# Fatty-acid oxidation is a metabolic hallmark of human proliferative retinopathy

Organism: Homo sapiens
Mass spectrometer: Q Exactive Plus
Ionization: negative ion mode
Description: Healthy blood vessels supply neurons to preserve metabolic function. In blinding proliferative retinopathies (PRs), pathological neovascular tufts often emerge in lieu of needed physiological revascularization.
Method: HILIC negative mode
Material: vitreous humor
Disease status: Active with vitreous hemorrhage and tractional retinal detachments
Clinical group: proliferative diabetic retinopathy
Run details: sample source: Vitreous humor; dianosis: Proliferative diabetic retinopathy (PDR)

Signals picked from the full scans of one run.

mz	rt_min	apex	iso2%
212.064	3.20	4.2e5	-
70.340	3.20	1.7e5	-
306.149	3.20	1.7e5	-
253.021	3.20	1.7e5	-
212.089	3.20	1.5e5	-
346.019	3.20	4.8e5	-
492.990	3.20	4.1e5	-
293.176	3.20	1.7e5	-
322.123	3.21	9.6e5	-
235.112	3.21	2.7e5	-
381.009	3.21	2.1e5	-
592.029	3.21	2.1e5	-
617.349	3.21	1.8e5	-
227.202	3.21	3.4e5	-
605.041	3.21	3.1e5	-
323.093	3.21	2.5e5	-
510.025	3.21	2.3e5	-
143.991	3.21	2.3e5	-
404.127	3.21	2.3e5	-
250.081	3.21	1.8e5	-
277.028	3.22	1.3e6	-
567.029	3.22	4.0e5	-
390.255	3.22	3.0e5	-
136.991	3.22	2.6e5	-
286.105	3.22	2.3e5	-
299.006	3.23	2.6e5	-
499.328	3.23	2.3e5	-
271.061	3.23	2.3e5	-
493.318	3.23	1.6e5	-
508.317	3.23	1.6e5	-
70.340	3.23	1.4e5	-
168.078	3.23	2.8e5	-
178.088	3.23	1.6e5	-
129.056	3.24	1.7e6	-
179.056	3.24	3.0e5	-
140.993	3.24	3.0e5	-
140.999	3.24	2.6e5	-
482.302	3.24	1.3e5	-
173.987	3.24	1.1e6	-
214.079	3.24	1.8e5	-
537.016	3.25	8.0e5	-
141.029	3.25	4.3e5	-
649.033	3.25	3.7e5	-
305.042	3.25	3.0e5	-
216.034	3.25	2.8e5	-
140.996	3.25	2.1e5	-
305.000	3.25	1.5e5	-
439.307	3.25	1.5e5	-
140.963	3.26	5.1e5	-
264.016	3.26	2.2e5	-
574.995	3.26	5.5e5	-
110.976	3.26	3.4e5	-
249.976	3.26	2.4e5	-
141.036	3.26	2.3e5	-
263.107	3.26	1.6e5	-
552.035	3.27	1.5e6	-
209.004	3.27	1.0e6	-
523.037	3.27	4.6e5	-
634.041	3.27	9.6e5	-
673.030	3.27	4.1e5	-
130.059	3.27	4.1e5	-
162.990	3.27	2.7e5	-
307.068	3.27	1.9e5	-
205.054	3.27	1.8e5	-
656.999	3.28	4.0e5	-
293.062	3.28	3.7e5	-
367.089	3.28	2.2e5	-
119.035	3.28	1.9e5	-
163.983	3.28	2.6e5	-
441.034	3.29	7.1e5	-
82.030	3.29	2.9e5	-
457.069	3.29	2.6e5	-
449.092	3.29	2.0e5	-
285.086	3.29	9.7e5	-
375.065	3.29	3.3e5	-
605.041	3.29	2.6e5	-
199.170	3.29	2.3e5	-
413.003	3.29	2.2e5	-
456.017	3.29	1.5e5	-
553.037	3.30	4.4e5	-
144.024	3.30	2.4e5	-
539.072	3.30	1.9e5	-
254.961	3.30	1.5e5	-
414.254	3.30	2.1e5	-
292.011	3.30	1.9e5	-
420.265	3.30	1.9e5	-
165.042	3.31	3.4e5	-
177.047	3.31	2.3e5	-
204.086	3.31	3.3e5	-
526.346	3.31	1.8e5	-
591.026	3.32	9.7e5	-
716.045	3.32	4.9e5	-
212.064	3.32	4.2e5	-
361.050	3.32	2.1e5	-
70.340	3.32	1.7e5	-
373.011	3.32	1.6e6	-
128.005	3.32	3.2e5	-
485.025	3.32	2.2e5	-
197.043	3.33	1.4e6	-
225.024	3.33	5.9e5	-
257.046	3.33	9.5e5	-
635.043	3.33	2.9e5	-
171.139	3.33	2.5e5	-
171.027	3.33	2.0e5	-
307.028	3.34	9.1e5	-
731.037	3.34	3.4e5	-
278.154	3.34	2.3e5	-
471.034	3.34	5.7e5	-
701.027	3.34	2.4e5	-
455.014	3.35	9.6e5	-
100.934	3.35	2.6e5	-
428.023	3.35	4.1e5	-
339.050	3.35	2.0e5	-
83.011	3.35	1.8e5	-
510.025	3.36	2.4e5	-
182.013	3.36	1.6e5	-
174.059	3.36	2.6e5	-
476.339	3.37	1.7e5	-
485.025	3.37	1.6e5	-
410.988	3.37	4.3e5	-
331.000	3.37	2.5e5	-
178.087	3.37	2.4e5	-
343.119	3.37	2.3e5	-
389.031	3.38	7.8e5	-
739.003	3.38	2.6e5	-
160.911	3.38	2.2e5	-
291.007	3.38	1.6e6	-
691.388	3.38	2.1e5	-
70.340	3.38	1.7e5	-
188.002	3.39	1.4e6	-
141.026	3.39	1.1e6	-
141.027	3.39	9.4e5	-
619.023	3.39	4.9e5	-
212.085	3.39	3.6e5	-
385.008	3.39	2.4e5	-
212.064	3.39	4.1e5	-
649.033	3.40	2.7e5	-
203.002	3.40	2.6e5	-
131.083	3.40	3.6e5	-
467.302	3.40	3.0e5	-
264.016	3.40	2.0e5	-
463.307	3.40	3.9e5	-
128.005	3.40	3.4e5	-
97.066	3.40	1.9e5	-
399.024	3.40	1.8e5	-
467.011	3.40	1.4e5	-
134.028	3.41	2.3e5	-
391.238	3.41	1.6e5	-
434.300	3.41	2.3e5	-
374.014	3.41	1.9e5	-
406.249	3.41	1.9e5	-
166.018	3.42	9.1e5	-
249.976	3.42	1.8e5	-
216.031	3.43	3.1e5	-
214.079	3.43	2.3e5	-
253.021	3.43	1.7e5	-
435.276	3.43	2.2e5	-
141.034	3.44	2.4e5	-
504.996	3.44	1.7e5	-
154.947	3.44	1.6e5	-
158.912	3.44	1.5e5	-
131.083	3.44	8.4e5	-
212.064	3.44	3.5e5	-
420.098	3.44	2.3e5	-
406.249	3.44	1.7e5	-
256.092	3.45	7.7e5	-
82.003	3.45	2.5e5	-
174.088	3.46	9.4e5	-
260.023	3.46	7.5e5	-
212.086	3.46	4.0e5	-
305.042	3.46	3.0e5	-
338.095	3.46	2.9e5	-
141.042	3.47	2.3e5	-
150.056	3.47	2.2e5	-
312.016	3.47	2.0e5	-
140.993	3.47	2.4e5	-
139.979	3.47	2.9e5	-
251.995	3.48	3.3e5	-
638.086	3.49	2.0e5	-
141.037	3.49	1.7e5	-
295.052	3.50	1.6e5	-
559.123	3.50	3.1e5	-
304.039	3.50	2.0e5	-
311.073	3.50	1.6e5	-
109.041	3.51	4.3e5	-
635.360	3.51	2.3e5	-
228.062	3.51	1.9e5	-
555.079	3.51	1.5e6	-
259.091	3.51	2.7e5	-
475.307	3.51	1.8e5	-
213.049	3.51	6.6e5	-
719.087	3.51	4.9e5	-
641.128	3.51	2.7e5	-
610.073	3.51	2.4e5	-
101.072	3.51	2.4e5	-
508.317	3.51	2.3e5	-
299.006	3.51	2.2e5	-
482.302	3.51	1.9e5	-
368.105	3.51	1.9e5	-
313.113	3.52	1.5e6	-
128.035	3.52	1.2e6	-
331.050	3.52	1.1e6	-
167.044	3.52	1.0e6	-
637.083	3.52	9.4e5	-
74.025	3.52	7.7e5	-
395.116	3.52	5.2e5	-
477.119	3.52	4.4e5	-
528.066	3.52	4.0e5	-
499.328	3.52	3.8e5	-
577.060	3.52	3.8e5	-
617.349	3.52	2.4e5	-
495.304	3.52	2.1e5	-
249.047	3.52	1.2e6	-
282.057	3.52	1.1e6	-
413.053	3.52	1.0e6	-
364.061	3.52	8.6e5	-
446.064	3.52	7.2e5	-
495.056	3.52	6.0e5	-
142.023	3.52	5.4e5	-
408.284	3.52	4.4e5	-
141.030	3.52	3.3e5	-
434.300	3.52	2.3e5	-
416.270	3.52	1.8e5	-
286.102	3.53	1.1e6	-
212.085	3.53	3.2e5	-
492.286	3.53	2.6e5	-
146.059	3.53	4.4e5	-
147.066	3.53	3.9e5	-
659.064	3.53	1.7e5	-
186.039	3.54	2.0e5	-
100.497	3.54	1.6e5	-
314.117	3.54	1.5e5	-
414.254	3.54	2.6e5	-
595.024	3.54	1.7e5	-
451.307	3.54	1.7e5	-
420.266	3.55	1.9e5	-
212.064	3.55	4.0e5	-
213.074	3.55	3.2e5	-
141.000	3.55	2.9e5	-
145.051	3.55	2.7e5	-
214.079	3.55	2.1e5	-
75.009	3.55	1.8e5	-
377.055	3.55	1.6e5	-
727.363	3.55	1.6e5	-
431.016	3.55	2.6e5	-
235.112	3.56	2.6e5	-
406.250	3.56	1.9e5	-
195.025	3.57	4.1e5	-
131.071	3.57	3.6e5	-
212.085	3.57	3.4e5	-
203.029	3.57	3.1e5	-
230.039	3.57	3.1e5	-
390.255	3.57	3.1e5	-
267.010	3.57	2.5e5	-
506.301	3.57	1.5e5	-
121.030	3.57	1.4e5	-
370.017	3.57	1.4e5	-
185.007	3.58	6.5e5	-
136.992	3.58	1.7e5	-
199.059	3.58	1.5e6	-
188.986	3.58	6.7e5	-
468.286	3.58	4.2e5	-
202.033	3.58	1.8e5	-
292.011	3.58	1.7e5	-
157.012	3.58	1.7e5	-
139.985	3.59	7.3e5	-
619.022	3.59	3.3e5	-
349.013	3.59	2.8e5	-
431.016	3.59	2.8e5	-
126.003	3.59	2.7e5	-
554.372	3.59	2.2e5	-
475.307	3.59	2.0e5	-
413.004	3.59	1.8e5	-
161.046	3.59	1.3e5	-
716.045	3.59	3.0e5	-
448.058	3.59	1.9e5	-
206.011	3.60	9.0e5	-
103.004	3.60	2.3e5	-
143.991	3.61	1.6e6	-
213.964	3.61	2.3e5	-
288.014	3.61	1.5e5	-
142.012	3.61	1.5e5	-
196.029	3.61	3.4e5	-
656.999	3.61	3.3e5	-
402.037	3.61	1.9e5	-
262.070	3.62	1.3e6	-
284.052	3.62	3.9e5	-
344.073	3.62	3.8e5	-
486.315	3.62	3.2e5	-
513.019	3.62	2.2e5	-
426.075	3.62	2.1e5	-
225.995	3.62	1.7e5	-
320.034	3.62	2.6e5	-
701.027	3.62	1.5e5	-
156.028	3.62	1.1e6	-
366.055	3.62	3.0e5	-
276.001	3.62	3.0e5	-
673.030	3.62	2.7e5	-
146.966	3.62	2.2e5	-
202.049	3.62	1.9e5	-
661.375	3.62	1.6e5	-
184.098	3.63	2.6e5	-
484.040	3.63	1.6e5	-
153.019	3.64	3.1e5	-
188.002	3.64	1.7e5	-
145.014	3.64	1.7e5	-
83.011	3.65	1.7e5	-
554.372	3.65	1.6e5	-
476.339	3.65	1.5e5	-
410.988	3.65	4.3e5	-
567.028	3.65	2.8e5	-
739.003	3.65	2.5e5	-
731.037	3.65	2.3e5	-
238.031	3.65	1.9e5	-
492.990	3.65	3.9e5	-
174.059	3.67	2.9e5	-
246.981	3.67	2.2e5	-
142.022	3.67	6.1e5	-
574.995	3.67	4.3e5	-
673.377	3.67	1.5e5	-
212.064	3.68	3.9e5	-
76.970	3.68	2.2e5	-
154.947	3.68	2.0e5	-
431.281	3.68	1.4e5	-
270.101	3.68	1.3e5	-
124.991	3.68	1.1e6	-
214.082	3.68	2.8e5	-
526.346	3.69	2.3e5	-
144.024	3.69	2.1e5	-
188.018	3.69	1.8e5	-
264.016	3.69	1.9e5	-
635.043	3.69	1.8e5	-
510.025	3.69	2.2e5	-
599.381	3.69	2.0e5	-
214.079	3.69	2.0e5	-
179.056	3.69	1.9e5	-
142.051	3.69	1.6e5	-
133.051	3.70	9.3e5	-
331.000	3.70	2.5e5	-
201.026	3.70	2.5e5	-
141.042	3.70	2.4e5	-
200.989	3.70	1.8e5	-
222.992	3.70	1.7e5	-
141.124	3.70	1.5e5	-
192.070	3.70	5.6e5	-
212.085	3.70	3.4e5	-
283.264	3.70	2.2e5	-
129.019	3.70	2.1e5	-
292.011	3.70	1.8e5	-
205.054	3.70	1.7e5	-
220.065	3.70	1.6e5	-
121.030	3.70	1.5e5	-
537.343	3.71	3.7e5	-
169.017	3.71	2.5e5	-
406.250	3.71	2.3e5	-
214.079	3.71	2.2e5	-
142.012	3.71	1.5e5	-
205.160	3.71	1.3e5	-
528.354	3.72	1.5e5	-
272.088	3.72	1.4e5	-
98.025	3.72	1.4e5	-
691.387	3.73	2.7e5	-
317.021	3.73	2.0e5	-
328.985	3.73	1.8e5	-
469.288	3.73	1.3e5	-
286.105	3.73	2.8e5	-
450.295	3.73	1.6e5	-
122.022	3.74	3.8e5	-
381.009	3.74	1.7e5	-
101.061	3.74	1.6e5	-
605.041	3.74	1.6e5	-
321.197	3.74	1.4e5	-
253.021	3.75	1.5e5	-
467.302	3.75	3.7e5	-
617.349	3.75	2.4e5	-
432.265	3.75	1.7e5	-
391.238	3.75	1.4e5	-
463.307	3.76	3.4e5	-
225.080	3.76	3.4e5	-
155.002	3.76	7.4e5	-
212.085	3.76	3.3e5	-
390.254	3.76	2.8e5	-
242.176	3.76	1.6e5	-
507.296	3.76	1.6e5	-
461.291	3.76	1.4e5	-
463.013	3.76	1.4e5	-
304.170	3.76	1.4e5	-
117.001	3.76	1.4e5	-
419.114	3.76	3.9e5	-
482.302	3.76	1.9e5	-
416.270	3.76	1.8e5	-
420.265	3.76	1.6e5	-
451.307	3.76	1.4e5	-
449.292	3.77	5.5e5	-
365.223	3.77	4.4e5	-
435.276	3.77	3.1e5	-
303.005	3.77	2.6e5	-
177.047	3.77	2.2e5	-
101.024	3.77	8.0e5	-
139.038	3.77	5.8e5	-
